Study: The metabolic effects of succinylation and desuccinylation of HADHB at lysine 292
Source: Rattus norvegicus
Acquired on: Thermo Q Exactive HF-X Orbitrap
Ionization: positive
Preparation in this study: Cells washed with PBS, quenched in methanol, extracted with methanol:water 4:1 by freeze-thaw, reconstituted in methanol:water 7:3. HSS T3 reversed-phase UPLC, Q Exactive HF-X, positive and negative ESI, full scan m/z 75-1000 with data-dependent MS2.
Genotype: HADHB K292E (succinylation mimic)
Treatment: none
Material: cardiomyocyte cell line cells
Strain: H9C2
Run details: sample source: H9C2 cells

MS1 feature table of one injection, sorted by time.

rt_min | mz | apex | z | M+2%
1.47 | 340.0632 | 6.9e5 | - | -
1.47 | 240.9253 | 6.7e5 | - | -
1.47 | 116.5243 | 6.6e5 | - | -
1.47 | 530.2436 | 6.6e5 | - | -
1.47 | 183.0631 | 5.0e5 | - | -
1.48 | 234.9571 | 4.9e6 | - | -
1.48 | 205.0643 | 4.4e6 | - | -
1.48 | 85.0765 | 3.6e6 | - | -
1.48 | 101.0715 | 1.6e6 | - | -
1.48 | 75.0566 | 6.3e5 | - | -
1.48 | 233.0572 | 6.0e5 | - | -
1.48 | 170.0810 | 4.8e5 | - | -
1.49 | 76.0400 | 4.1e6 | - | -
1.49 | 131.9745 | 1.0e6 | - | -
1.49 | 237.1845 | 5.8e5 | - | -
1.50 | 389.1312 | 9.9e5 | - | -
1.50 | 150.0548 | 6.6e5 | - | -
1.50 | 229.0985 | 6.6e5 | - | -
1.50 | 137.0651 | 5.5e5 | - | -
1.50 | 88.0479 | 4.6e5 | - | -
1.50 | 102.0384 | 4.5e5 | - | -
1.50 | 165.9944 | 4.0e5 | - | -
1.52 | 129.0914 | 2.0e6 | - | -
1.52 | 112.0509 | 1.1e6 | - | -
1.52 | 161.0187 | 9.6e5 | - | -
1.52 | 594.1588 | 5.7e5 | - | -
1.52 | 317.1144 | 5.6e5 | - | -
1.52 | 223.0963 | 5.4e5 | - | -
1.52 | 237.0372 | 4.8e5 | - | -
1.53 | 175.0965 | 6.7e5 | - | -
1.53 | 151.0754 | 6.4e5 | - | -
1.53 | 98.0141 | 5.5e5 | - | -
1.53 | 275.9346 | 5.5e5 | - | -
1.53 | 196.0689 | 5.2e5 | - | -
1.54 | 113.9639 | 4.4e6 | - | -
1.54 | 116.0531 | 4.0e6 | - | -
1.54 | 378.1332 | 2.6e6 | - | -
1.54 | 108.0449 | 1.6e6 | - | -
1.54 | 163.0182 | 8.5e5 | - | -
1.54 | 85.0514 | 7.9e5 | - | -
1.54 | 483.9908 | 7.6e5 | - | -
1.54 | 95.0444 | 5.7e5 | - | -
1.54 | 234.1337 | 5.4e5 | - | -
1.54 | 238.0275 | 5.0e5 | - | -
1.54 | 165.9827 | 4.9e5 | - | -
1.55 | 183.0808 | 7.2e6 | - | -
1.55 | 223.0642 | 2.3e6 | - | -
1.55 | 121.0284 | 1.5e6 | - | -
1.55 | 233.1504 | 8.0e5 | - | -
1.55 | 521.1351 | 7.3e5 | - | -
1.55 | 190.0710 | 6.2e5 | - | -
1.55 | 142.0347 | 5.1e5 | - | -
1.55 | 229.0268 | 5.1e5 | - | -
1.57 | 251.0003 | 1.1e6 | - | -
1.57 | 167.0557 | 9.4e5 | - | -
1.57 | 226.0972 | 8.8e5 | - | -
1.57 | 116.0021 | 5.9e5 | - | -
1.57 | 229.0028 | 5.4e5 | - | -
1.57 | 145.0968 | 5.2e5 | - | -
1.58 | 684.1983 | 7.2e5 | - | -
1.58 | 155.9935 | 7.0e5 | - | -
1.58 | 167.1431 | 5.3e5 | - | -
1.58 | 614.1621 | 5.0e5 | - | -
1.59 | 144.0238 | 1.4e6 | - | -
1.59 | 143.0704 | 9.6e5 | - | -
1.59 | 100.5104 | 9.1e5 | - | -
1.59 | 138.4953 | 7.5e5 | - | -
1.59 | 124.0757 | 6.0e5 | - | -
1.59 | 156.9776 | 5.7e5 | - | -
1.59 | 596.9282 | 5.6e5 | - | -
1.59 | 99.0141 | 4.6e5 | - | -
1.59 | 269.2477 | 4.2e5 | - | -
1.60 | 131.1179 | 3.3e6 | - | -
1.60 | 128.0710 | 2.1e6 | - | -
1.60 | 116.5244 | 6.1e5 | - | -
1.60 | 133.0967 | 6.1e5 | - | -
1.60 | 238.9527 | 4.9e5 | - | -
1.62 | 93.6023 | 3.8e6 | - | -
1.62 | 612.1817 | 7.8e5 | - | -
1.62 | 104.0426 | 5.8e5 | - | -
1.62 | 141.1274 | 4.9e5 | - | -
1.62 | 99.0922 | 4.1e5 | - | -
1.63 | 158.0128 | 1.5e6 | - | -
1.63 | 245.0771 | 5.4e5 | - | -
1.64 | 84.0449 | 5.4e6 | - | -
1.64 | 164.0740 | 2.9e6 | - | -
1.64 | 256.7890 | 1.3e6 | - | -
1.64 | 213.1852 | 6.8e5 | - | -
1.64 | 131.5337 | 5.6e5 | - | -
1.65 | 85.0892 | 3.6e6 | - | -
1.65 | 187.1442 | 2.1e6 | - | -
1.65 | 167.9983 | 7.0e5 | - | -
1.65 | 549.9735 | 5.5e5 | - | -
1.65 | 82.0228 | 5.2e5 | - | -
1.67 | 84.0643 | 5.4e6 | - | -
1.67 | 219.1746 | 1.0e6 | - | -
1.67 | 185.1537 | 9.0e5 | - | -
1.67 | 215.0488 | 6.8e5 | - | -
1.67 | 241.0497 | 6.8e5 | - | -
1.68 | 115.0391 | 1.4e6 | - | -
1.68 | 111.0919 | 1.1e6 | - | -
1.68 | 299.0610 | 1.1e6 | - | -
1.68 | 95.0608 | 9.9e5 | - | -
1.68 | 113.0171 | 8.6e5 | - | -
1.68 | 183.1010 | 8.5e5 | - | -
1.68 | 111.9847 | 8.3e5 | - | -
1.68 | 130.1593 | 8.3e5 | - | -
1.68 | 133.0647 | 7.3e5 | - | -
1.68 | 195.1009 | 7.2e5 | - | -
1.68 | 207.1743 | 6.7e5 | - | -
1.68 | 224.0921 | 6.5e5 | - | -
1.69 | 138.0915 | 5.0e6 | - | -
1.69 | 99.5317 | 1.6e6 | - | -
1.69 | 98.0606 | 1.4e6 | - | -
1.69 | 121.0776 | 1.0e6 | - | -
1.70 | 120.0729 | 3.2e6 | - | -
1.70 | 103.0585 | 1.9e6 | - | -
1.70 | 204.0867 | 1.9e6 | - | -
1.70 | 207.1130 | 1.5e6 | - | -
1.70 | 209.0922 | 1.5e6 | - | -
1.70 | 122.0604 | 1.4e6 | - | -
1.70 | 169.0858 | 9.8e5 | - | -
1.70 | 83.0862 | 9.3e5 | - | -
1.70 | 221.1536 | 6.3e5 | - | -
1.71 | 144.0805 | 4.6e6 | 1 | -
1.71 | 210.0509 | 4.3e6 | - | -
1.71 | 195.0054 | 3.1e6 | - | -
1.71 | 102.0471 | 2.4e6 | - | -
1.71 | 105.0703 | 2.0e6 | - | -
1.71 | 250.1285 | 1.6e6 | - | -
1.71 | 280.0272 | 1.4e6 | - | -
1.71 | 186.0758 | 1.4e6 | - | -
1.71 | 330.0090 | 1.3e6 | - | -
1.71 | 190.0863 | 1.3e6 | - | -
1.71 | 79.0549 | 1.0e6 | - | -
1.71 | 272.1103 | 1.0e6 | - | -
1.71 | 317.9821 | 9.4e5 | - | -
1.71 | 197.1535 | 7.0e5 | - | -
1.73 | 88.0222 | 2.4e6 | - | -
1.73 | 85.0653 | 1.3e6 | - | -
1.73 | 217.1801 | 1.3e6 | - | -
1.73 | 633.7860 | 1.2e6 | - | -
1.73 | 163.1244 | 9.8e5 | - | -
1.73 | 129.0662 | 8.3e5 | - | -
1.74 | 188.0684 | 5.8e6 | - | -
1.74 | 93.0704 | 3.6e6 | - | -
1.74 | 119.0735 | 2.2e6 | - | -
1.74 | 196.0039 | 2.1e6 | - | -
1.74 | 121.0785 | 1.7e6 | - | -
1.74 | 203.2233 | 1.7e6 | - | -
1.74 | 165.5303 | 1.2e6 | - | -
1.74 | 226.0242 | 1.1e6 | - | -
1.74 | 148.0755 | 1.1e6 | - | -
1.74 | 171.1012 | 1.0e6 | - | -
1.74 | 113.0713 | 7.2e5 | - | -
1.74 | 183.1382 | 6.6e5 | - | -
1.75 | 185.0492 | 6.2e6 | - | -
1.75 | 134.0271 | 3.2e6 | - | -
1.75 | 164.0423 | 2.4e6 | - | -
1.75 | 101.0713 | 1.3e6 | - | -
1.75 | 77.0394 | 1.3e6 | - | -
1.75 | 145.1222 | 9.9e5 | - | -
1.75 | 537.1659 | 9.4e5 | - | -
1.75 | 237.0871 | 9.1e5 | - | -
1.75 | 137.0712 | 8.3e5 | - | -
1.75 | 135.0440 | 8.1e5 | - | -
1.75 | 76.0650 | 6.6e5 | - | -
1.76 | 214.9876 | 4.9e6 | - | -
1.76 | 201.4615 | 2.0e6 | - | -
1.76 | 438.9004 | 1.3e6 | 3 | -
1.76 | 139.0756 | 1.1e6 | - | -
1.76 | 163.1240 | 1.1e6 | - | -
1.76 | 264.0539 | 9.4e5 | - | -
1.76 | 127.0869 | 9.1e5 | - | -
1.76 | 75.0574 | 7.3e5 | - | -
1.78 | 242.1183 | 1.9e6 | - | -
1.78 | 139.4970 | 1.0e6 | - | -
1.78 | 328.0109 | 8.1e5 | - | -
1.78 | 329.4280 | 7.9e5 | - | -
1.78 | 380.1499 | 6.6e5 | - | -
1.78 | 99.0141 | 5.9e5 | - | -
1.78 | 120.0255 | 5.4e5 | - | -
1.79 | 140.0021 | 3.1e6 | - | -
1.79 | 102.6173 | 1.4e6 | - | -
1.79 | 634.2916 | 1.1e6 | - | -
1.79 | 127.0503 | 1.1e6 | - | -
1.79 | 310.1291 | 8.7e5 | - | -
1.79 | 313.2353 | 8.6e5 | - | -
1.79 | 350.9867 | 7.8e5 | - | -
1.79 | 136.9404 | 7.4e5 | - | -
1.79 | 170.0814 | 6.7e5 | - | -
1.79 | 245.0774 | 5.5e5 | - | -
1.80 | 122.0967 | 5.8e6 | - | -
1.80 | 139.9822 | 1.2e6 | - | -
1.80 | 169.9773 | 1.1e6 | - | -
1.80 | 134.0451 | 9.4e5 | - | -
1.80 | 299.0619 | 7.6e5 | - | -
1.80 | 97.5149 | 6.9e5 | - | -
1.80 | 309.2042 | 5.1e5 | - | -
1.81 | 331.0023 | 2.5e6 | - | -
